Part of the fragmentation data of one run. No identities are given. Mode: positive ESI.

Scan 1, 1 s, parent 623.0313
289.930 | 5%
329.946 | 4%
331.944 | 8%
333.938 | 4%
351.952 | 5%
393.964 | 14%
413.971 | 8%
415.967 | 11%
455.981 | 14%
457.976 | 4%
475.990 | 16%
477.985 | 26%
540.005 | 75%
541.007 | 8%
558.016 | 23%
623.032 | 100%

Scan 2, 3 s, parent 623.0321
125.966 | 4%
287.932 | 4%
289.932 | 4%
331.943 | 9%
351.949 | 6%
393.964 | 18%
413.971 | 11%
415.966 | 11%
455.983 | 17%
457.977 | 6%
475.990 | 15%
477.986 | 31%
478.985 | 4%
540.004 | 76%
541.009 | 7%
558.014 | 22%
623.032 | 100%

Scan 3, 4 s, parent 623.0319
287.935 | 4%
289.929 | 4%
331.943 | 7%
351.948 | 6%
393.963 | 14%
413.970 | 10%
415.966 | 11%
455.982 | 14%
457.979 | 5%
475.989 | 16%
477.986 | 28%
540.005 | 79%
541.006 | 10%
558.017 | 23%
623.033 | 100%

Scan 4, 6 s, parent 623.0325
289.933 | 6%
331.944 | 7%
351.952 | 7%
393.963 | 16%
413.970 | 10%
415.966 | 9%
455.984 | 12%
457.981 | 4%
475.990 | 16%
477.985 | 30%
478.985 | 4%
540.005 | 74%
541.008 | 6%
558.015 | 24%
623.032 | 100%

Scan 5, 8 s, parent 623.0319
269.922 | 4%
289.931 | 4%
331.945 | 8%
351.951 | 5%
393.964 | 17%
413.970 | 10%
415.966 | 12%
455.981 | 14%
457.980 | 5%
475.990 | 19%
477.986 | 30%
478.988 | 4%
540.003 | 83%
541.005 | 9%
558.015 | 26%
623.032 | 100%

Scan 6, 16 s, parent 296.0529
71.040 | 3%
86.065 | 26%
104.078 | 100%
105.082 | 6%
112.867 | 4%
114.865 | 5%
193.088 | 3%
236.976 | 20%
296.054 | 8%

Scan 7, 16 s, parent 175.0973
70.031 | 100%
71.016 | 6%
97.035 | 39%
98.039 | 3%
115.048 | 27%
116.043 | 10%
130.072 | 35%
158.069 | 5%
175.098 | 5%

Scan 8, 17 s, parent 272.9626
70.033 | 5%
84.050 | 6%
85.023 | 6%
94.899 | 8%
96.048 | 4%
98.068 | 8%
100.046 | 100%
101.042 | 4%
104.077 | 5%
112.054 | 4%
112.866 | 6%
114.867 | 6%
116.043 | 4%
118.059 | 7%
124.050 | 4%
127.021 | 5%
136.915 | 9%
140.987 | 4%
143.031 | 4%
158.068 | 3%
168.044 | 3%
170.058 | 20%
175.096 | 10%
176.916 | 6%
183.129 | 8%
200.068 | 7%
200.156 | 4%
209.074 | 3%
215.120 | 85%
216.123 | 8%
229.137 | 8%
254.951 | 4%
256.078 | 7%

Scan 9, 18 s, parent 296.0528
71.039 | 3%
86.065 | 21%
87.069 | 3%
95.030 | 4%
97.994 | 4%
104.078 | 100%
105.082 | 4%
112.867 | 7%
114.867 | 4%
116.041 | 4%
117.028 | 3%
134.057 | 3%
154.112 | 4%
161.971 | 7%
193.088 | 7%
230.121 | 3%
236.975 | 22%
239.095 | 4%
260.097 | 5%
276.131 | 3%
296.052 | 7%

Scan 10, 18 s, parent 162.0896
58.031 | 3%
84.015 | 3%
84.996 | 40%
98.030 | 4%
102.063 | 70%
103.010 | 72%
104.014 | 2%
162.090 | 100%

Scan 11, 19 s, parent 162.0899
68.016 | 3%
70.032 | 7%
79.023 | 4%
84.013 | 18%
84.997 | 46%
86.001 | 3%
98.030 | 18%
102.025 | 3%
102.062 | 84%
103.011 | 68%
103.067 | 4%
104.015 | 4%
114.026 | 3%
162.090 | 100%

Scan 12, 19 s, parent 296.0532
84.013 | 17%
84.997 | 11%
86.065 | 32%
96.014 | 11%
96.999 | 12%
97.994 | 23%
98.067 | 10%
104.078 | 65%
112.011 | 10%
114.026 | 14%
115.022 | 19%
116.043 | 21%
117.027 | 13%
126.030 | 18%
127.014 | 14%
130.024 | 16%
134.054 | 11%
138.030 | 11%
143.033 | 11%
154.026 | 13%
156.041 | 13%
158.058 | 31%
161.045 | 15%
166.030 | 11%
200.072 | 20%
211.053 | 12%
212.074 | 15%
212.110 | 27%
213.069 | 19%
230.122 | 100%
231.126 | 11%
236.974 | 15%
258.119 | 36%
260.098 | 38%
276.129 | 28%
278.107 | 27%

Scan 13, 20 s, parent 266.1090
70.032 | 5%
86.029 | 12%
87.013 | 24%
96.015 | 5%
96.999 | 24%
98.030 | 55%
99.034 | 4%
104.041 | 4%
109.000 | 6%
110.033 | 5%
112.048 | 4%
116.043 | 17%
122.044 | 12%
124.049 | 5%
126.029 | 7%
127.013 | 7%
128.045 | 32%
136.036 | 72%
137.022 | 4%
137.037 | 4%
140.046 | 4%
144.025 | 5%
144.040 | 9%
146.057 | 4%
148.053 | 4%
164.048 | 11%
166.064 | 4%
170.059 | 4%
182.060 | 23%
188.071 | 5%
194.061 | 21%
212.074 | 16%
230.086 | 49%
231.089 | 7%
248.097 | 100%
249.100 | 9%

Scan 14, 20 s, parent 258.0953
71.039 | 3%
86.066 | 29%
97.994 | 12%
98.955 | 15%
104.078 | 69%
105.081 | 4%
124.013 | 27%
124.974 | 100%
127.024 | 8%
166.041 | 16%
184.053 | 62%
258.096 | 5%

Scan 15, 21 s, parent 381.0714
84.013 | 36%
86.064 | 18%
96.998 | 16%
102.026 | 17%
116.043 | 36%
126.029 | 23%
127.011 | 16%
130.025 | 42%
132.076 | 20%
138.030 | 19%
140.045 | 16%
144.040 | 18%
147.055 | 16%
150.067 | 42%
152.047 | 17%
156.046 | 40%
162.033 | 21%
164.086 | 18%
174.054 | 21%
175.097 | 23%
182.095 | 21%
184.044 | 17%
185.078 | 25%
188.071 | 15%
192.046 | 35%
198.094 | 29%
200.075 | 17%
210.059 | 17%
210.077 | 21%
216.106 | 69%
217.104 | 18%
230.122 | 33%
279.085 | 15%
297.094 | 16%
297.132 | 100%
345.156 | 60%

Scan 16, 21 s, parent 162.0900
68.015 | 6%
69.994 | 6%
70.033 | 12%
77.006 | 6%
82.034 | 11%
83.016 | 7%
84.013 | 86%
84.997 | 59%
86.001 | 10%
87.012 | 5%
87.991 | 7%
95.019 | 6%
98.031 | 24%
99.015 | 8%
101.030 | 11%
102.026 | 10%
102.063 | 84%
103.010 | 100%
104.016 | 8%
114.027 | 9%
128.084 | 6%
160.109 | 9%
162.090 | 92%

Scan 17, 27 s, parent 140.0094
65.999 | 3%
78.001 | 18%
79.005 | 1%
79.982 | 3%
82.033 | 2%
84.050 | 1%
93.999 | 15%
94.983 | 6%
95.006 | 2%
103.985 | 2%
111.064 | 12%
112.012 | 13%
112.066 | 1%
121.997 | 32%
122.999 | 1%
140.009 | 100%

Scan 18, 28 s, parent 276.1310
84.013 | 24%
84.998 | 11%
86.065 | 50%
87.000 | 21%
88.008 | 15%
96.015 | 11%
96.999 | 18%
97.994 | 34%
98.030 | 13%
98.065 | 10%
100.009 | 16%
112.011 | 25%
114.027 | 10%
127.024 | 37%
128.008 | 20%
128.081 | 12%
130.026 | 9%
132.078 | 18%
136.034 | 14%
140.010 | 22%
143.033 | 20%
145.049 | 24%
156.040 | 12%
156.078 | 29%
161.046 | 34%
168.079 | 9%
196.115 | 11%
212.109 | 34%
214.125 | 55%
215.121 | 9%
230.122 | 100%
231.125 | 10%
241.067 | 9%
242.122 | 23%
258.119 | 19%
260.135 | 11%

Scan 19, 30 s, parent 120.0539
65.004 | 3%
77.006 | 52%
78.010 | 5%
91.024 | 43%
92.026 | 4%
95.018 | 23%
102.017 | 11%
103.025 | 100%
104.029 | 18%
105.016 | 28%
106.018 | 5%
118.038 | 11%
120.053 | 16%

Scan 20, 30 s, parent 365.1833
86.065 | 14%
96.015 | 8%
112.012 | 4%
120.054 | 29%
121.057 | 4%
122.034 | 4%
126.029 | 4%
127.013 | 4%
128.081 | 9%
138.031 | 4%
144.042 | 8%
156.043 | 5%
158.060 | 4%
161.046 | 4%
164.085 | 61%
165.088 | 8%
166.031 | 4%
166.064 | 14%
168.044 | 15%
168.081 | 9%
170.096 | 5%
173.107 | 4%
194.098 | 15%
196.113 | 18%
203.120 | 10%
212.110 | 41%
213.112 | 7%
216.069 | 9%
230.122 | 91%
231.125 | 10%
234.080 | 5%
281.137 | 100%
282.140 | 12%
311.148 | 15%
329.159 | 32%
347.171 | 6%

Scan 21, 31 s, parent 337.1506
84.013 | 19%
96.014 | 33%
96.999 | 19%
98.030 | 15%
99.014 | 78%
120.054 | 27%
126.029 | 21%
127.012 | 12%
128.044 | 10%
134.035 | 8%
138.030 | 10%
143.033 | 7%
161.045 | 10%
162.033 | 14%
164.047 | 22%
166.028 | 9%
166.064 | 11%
174.055 | 9%
175.087 | 11%
180.044 | 18%
182.060 | 8%
186.056 | 21%
192.046 | 34%
194.062 | 15%
204.067 | 14%
210.058 | 36%
224.075 | 14%
228.069 | 9%
242.087 | 64%
253.103 | 8%
260.098 | 32%
301.127 | 100%
302.132 | 13%
319.138 | 68%
320.140 | 8%
337.151 | 7%

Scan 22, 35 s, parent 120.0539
65.006 | 5%
77.007 | 53%
78.009 | 5%
91.024 | 40%
95.019 | 20%
102.018 | 12%
103.025 | 100%
104.028 | 24%
105.016 | 45%
118.037 | 11%
120.053 | 17%

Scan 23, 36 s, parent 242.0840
70.031 | 6%
79.022 | 8%
83.029 | 8%
84.012 | 11%
84.050 | 9%
86.065 | 5%
95.019 | 8%
97.995 | 6%
102.025 | 7%
105.041 | 18%
106.044 | 5%
109.995 | 7%
120.053 | 10%
121.002 | 15%
123.017 | 18%
124.013 | 7%
127.975 | 8%
133.040 | 7%
134.070 | 5%
139.016 | 8%
140.011 | 8%
141.080 | 5%
146.072 | 5%
149.011 | 56%
149.047 | 4%
149.995 | 22%
151.015 | 100%
152.019 | 12%
153.028 | 5%
166.068 | 6%
171.041 | 6%
177.033 | 44%
178.039 | 7%
194.062 | 17%
224.074 | 10%
242.084 | 65%

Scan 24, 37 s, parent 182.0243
78.001 | 100%
93.999 | 14%
96.014 | 35%
106.000 | 14%
112.012 | 25%
121.998 | 25%
124.013 | 14%
136.014 | 16%
140.010 | 10%
149.995 | 22%

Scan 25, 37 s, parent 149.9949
77.006 | 10%
78.001 | 100%
79.006 | 6%
91.023 | 4%
94.000 | 18%
95.002 | 4%
95.022 | 4%
96.015 | 48%
103.026 | 8%
112.011 | 33%
121.999 | 9%

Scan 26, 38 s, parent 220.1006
67.020 | 8%
69.995 | 16%
72.011 | 9%
81.037 | 3%
85.033 | 13%
86.065 | 23%
90.024 | 35%
95.019 | 29%
96.051 | 18%
97.994 | 48%
103.046 | 8%
112.047 | 5%
113.032 | 11%
116.007 | 6%
120.053 | 9%
124.049 | 100%
125.054 | 6%
130.040 | 7%
132.019 | 8%
132.077 | 7%
142.062 | 33%
156.078 | 4%
157.053 | 4%
158.037 | 4%
160.074 | 6%
166.064 | 4%
184.076 | 30%
202.088 | 29%
220.102 | 5%

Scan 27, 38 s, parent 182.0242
78.001 | 100%
79.005 | 4%
93.999 | 20%
96.015 | 47%
106.000 | 15%
108.015 | 3%
112.012 | 28%
121.998 | 31%
124.013 | 20%
136.015 | 10%
140.010 | 15%
149.995 | 22%

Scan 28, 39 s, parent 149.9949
78.001 | 100%
84.014 | 3%
93.997 | 11%
96.014 | 40%
103.026 | 5%
106.000 | 3%
112.012 | 17%
113.014 | 3%
121.996 | 15%
140.013 | 6%

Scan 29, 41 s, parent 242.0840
78.001 | 10%
82.034 | 5%
83.030 | 7%
84.013 | 39%
86.065 | 13%
96.015 | 8%
97.991 | 4%
98.032 | 5%
98.997 | 7%
99.014 | 37%
109.996 | 5%
112.011 | 6%
113.079 | 12%
120.055 | 5%
121.002 | 6%
124.013 | 12%
127.976 | 12%
134.075 | 6%
138.031 | 5%
145.989 | 14%
148.051 | 5%
149.045 | 9%
149.995 | 44%
151.015 | 8%
155.975 | 9%
156.013 | 5%
164.013 | 6%
177.040 | 5%
178.065 | 7%
182.025 | 6%
194.060 | 7%
196.126 | 5%
197.108 | 6%
224.073 | 19%
225.072 | 5%
242.085 | 100%

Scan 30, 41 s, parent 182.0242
78.001 | 100%
79.005 | 4%
93.999 | 15%
96.015 | 38%
106.000 | 16%
112.012 | 26%
121.998 | 26%
124.012 | 17%
136.014 | 11%
140.009 | 13%
149.995 | 23%
154.027 | 3%

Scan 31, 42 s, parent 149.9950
66.000 | 3%
78.001 | 100%
79.005 | 9%
93.999 | 19%
96.015 | 38%
112.012 | 23%
121.998 | 11%
128.960 | 4%
138.029 | 5%

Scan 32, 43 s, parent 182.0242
78.001 | 100%
79.005 | 3%
93.999 | 16%
96.015 | 42%
106.001 | 14%
112.012 | 26%
121.997 | 28%
124.013 | 18%
136.014 | 11%
140.009 | 12%
149.995 | 22%

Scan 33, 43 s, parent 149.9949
66.000 | 3%
78.001 | 100%
79.005 | 5%
93.999 | 12%
96.014 | 38%
105.999 | 5%
112.012 | 21%
121.998 | 10%
124.013 | 3%
140.012 | 4%
149.994 | 5%

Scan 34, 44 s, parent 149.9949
78.002 | 100%
79.003 | 3%
91.024 | 4%
93.998 | 8%
96.015 | 26%
106.000 | 4%
112.012 | 25%
121.999 | 11%
140.010 | 5%
149.995 | 3%

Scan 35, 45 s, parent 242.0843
78.001 | 18%
84.013 | 73%
84.050 | 15%
86.065 | 12%
91.024 | 7%
96.014 | 7%
97.995 | 7%
98.031 | 14%
99.015 | 100%
100.018 | 7%
105.015 | 7%
106.000 | 10%
112.014 | 13%
117.014 | 6%
119.035 | 6%
124.012 | 17%
125.015 | 7%
127.009 | 9%
128.083 | 7%
129.006 | 11%
130.039 | 7%
134.036 | 8%
135.030 | 7%
136.012 | 13%
138.066 | 7%
140.011 | 11%
149.995 | 89%
153.030 | 11%
164.012 | 10%
165.005 | 9%
166.067 | 6%
170.078 | 9%
182.025 | 19%
194.061 | 7%
224.049 | 7%
242.086 | 30%

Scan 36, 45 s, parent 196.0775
70.033 | 6%
77.006 | 18%
79.022 | 17%
91.025 | 23%
95.018 | 17%
95.052 | 5%
103.024 | 7%
105.016 | 14%
105.041 | 12%
107.021 | 100%
108.026 | 6%
109.036 | 12%
111.063 | 6%
118.038 | 12%
119.027 | 5%
119.042 | 6%
120.021 | 5%
121.003 | 18%
121.041 | 6%
123.016 | 14%
123.053 | 6%
130.038 | 6%
133.040 | 8%
135.053 | 16%
137.035 | 19%
138.035 | 5%
149.010 | 47%
149.997 | 5%
150.068 | 12%
151.015 | 40%
152.020 | 5%
161.036 | 17%
194.101 | 6%
196.076 | 18%

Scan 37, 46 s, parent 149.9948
78.002 | 100%
79.005 | 4%
91.023 | 3%
94.000 | 16%
95.017 | 3%
96.015 | 30%
106.003 | 5%
112.012 | 30%
117.968 | 6%
121.998 | 16%
124.013 | 3%
140.010 | 4%

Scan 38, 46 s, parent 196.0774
65.003 | 13%
77.006 | 12%
79.022 | 10%
91.024 | 7%
94.011 | 9%
95.023 | 16%
105.017 | 12%
105.041 | 8%
107.021 | 100%
108.022 | 5%
109.037 | 20%
118.012 | 4%
118.036 | 9%
119.044 | 8%
120.016 | 6%
121.003 | 29%
121.039 | 12%
123.016 | 6%
124.052 | 4%
133.038 | 19%
135.020 | 5%
135.056 | 22%
136.052 | 3%
137.035 | 21%
139.016 | 5%
149.011 | 40%
150.068 | 13%
151.015 | 45%
152.018 | 6%
161.036 | 20%
178.039 | 5%
179.049 | 4%
196.077 | 11%

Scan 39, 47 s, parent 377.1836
114.063 | 4%
116.044 | 9%
150.067 | 15%
154.064 | 3%
156.080 | 4%
180.081 | 8%
196.077 | 14%
198.094 | 20%
199.100 | 6%
215.121 | 8%
216.105 | 100%
217.109 | 11%
234.118 | 4%
242.088 | 8%
293.137 | 38%
294.140 | 5%
323.150 | 4%
341.161 | 29%
342.163 | 6%
359.172 | 7%

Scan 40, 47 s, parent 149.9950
66.001 | 4%
78.002 | 100%
79.004 | 5%
93.999 | 26%
96.015 | 43%
106.001 | 4%
112.010 | 13%
121.997 | 13%
138.030 | 3%
140.011 | 7%

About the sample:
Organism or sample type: Amanita muscaria subsp. flavivolvata
MS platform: impact HD
This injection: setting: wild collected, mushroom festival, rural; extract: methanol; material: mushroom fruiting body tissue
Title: Mount Pisgah Mushrooms 2019 Samples
Accession: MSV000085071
